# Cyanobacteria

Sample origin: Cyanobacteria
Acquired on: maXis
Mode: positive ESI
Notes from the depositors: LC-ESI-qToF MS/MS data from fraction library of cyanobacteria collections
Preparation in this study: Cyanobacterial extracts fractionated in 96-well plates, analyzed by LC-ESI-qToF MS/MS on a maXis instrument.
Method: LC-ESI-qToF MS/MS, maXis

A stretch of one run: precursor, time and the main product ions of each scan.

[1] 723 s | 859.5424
x = [225.155,226.947,291.231,441.296,583.247,584.251,665.530,666.526,811.451,817.246,821.430,856.584,857.771,859.534]
intensity = [125,165,145,125,131,135,377,131,141,119,137,161,161,999]

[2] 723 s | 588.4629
x = [140.049,209.044,348.285,349.254,393.222,467.186,549.246,551.266,551.831,575.709,578.395,585.203,586.378,588.459]
intensity = [70,62,82,62,64,62,73,77,74,90,68,64,107,999]

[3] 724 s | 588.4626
x = [158.969,173.074,226.950,348.239,477.097,496.044,525.287,544.342,544.566,553.351,585.541,586.420,586.537,588.461]
intensity = [28,40,37,34,25,27,55,27,31,25,70,32,103,999]

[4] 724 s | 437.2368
x = [168.958,197.208,225.059,226.958,232.980,252.876,366.172,386.216,434.283,434.768,435.221,435.284,435.344,437.235]
intensity = [56,49,51,46,51,46,62,51,59,48,59,69,52,999]

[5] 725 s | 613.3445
x = [163.160,280.266,283.256,285.196,326.272,370.228,370.255,371.240,551.535,610.438,611.325,611.340,611.438,613.338]
intensity = [114,96,90,90,98,135,127,158,104,167,164,131,144,999]

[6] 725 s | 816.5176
x = [226.955,301.208,319.238,514.398,556.223,557.215,584.250,585.251,586.263,812.462,813.460,814.464,814.648,816.516]
intensity = [161,113,101,110,185,172,359,126,115,734,999,419,112,794]

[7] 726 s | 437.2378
x = [149.027,184.891,186.893,199.090,271.155,301.169,319.134,367.074,434.205,434.436,434.702,435.211,435.270,437.234]
intensity = [66,56,78,68,56,62,57,57,69,57,60,84,55,999]

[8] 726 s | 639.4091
x = [131.097,213.118,226.948,261.131,265.967,283.252,375.201,395.179,563.546,569.315,570.313,637.403,637.481,639.406]
intensity = [57,86,121,49,52,49,52,53,53,101,108,137,140,999]

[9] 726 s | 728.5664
x = [154.046,320.206,359.895,406.256,494.349,596.502,658.360,685.431,686.426,687.435,725.527,725.568,725.640,728.560]
intensity = [49,40,47,40,39,62,47,88,99,64,40,46,43,999]

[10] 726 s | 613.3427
x = [108.090,237.173,265.162,310.185,471.474,536.435,543.336,609.354,609.410,610.661,611.311,611.327,611.434,613.340]
intensity = [113,100,98,97,145,100,97,115,139,113,208,98,126,999]

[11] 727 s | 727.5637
x = [122.096,154.046,596.502,597.502,615.432,685.433,686.442,709.550,715.645,725.402,725.490,725.600,725.972,727.561]
intensity = [11,8,42,17,8,24,18,8,6,6,8,6,6,999]

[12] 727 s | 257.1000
x = [62.024,149.093,189.086,194.204,204.844,212.982,229.091,239.161,255.191,255.287,257.099]
intensity = [55,45,65,49,73,54,61,64,98,54,999]
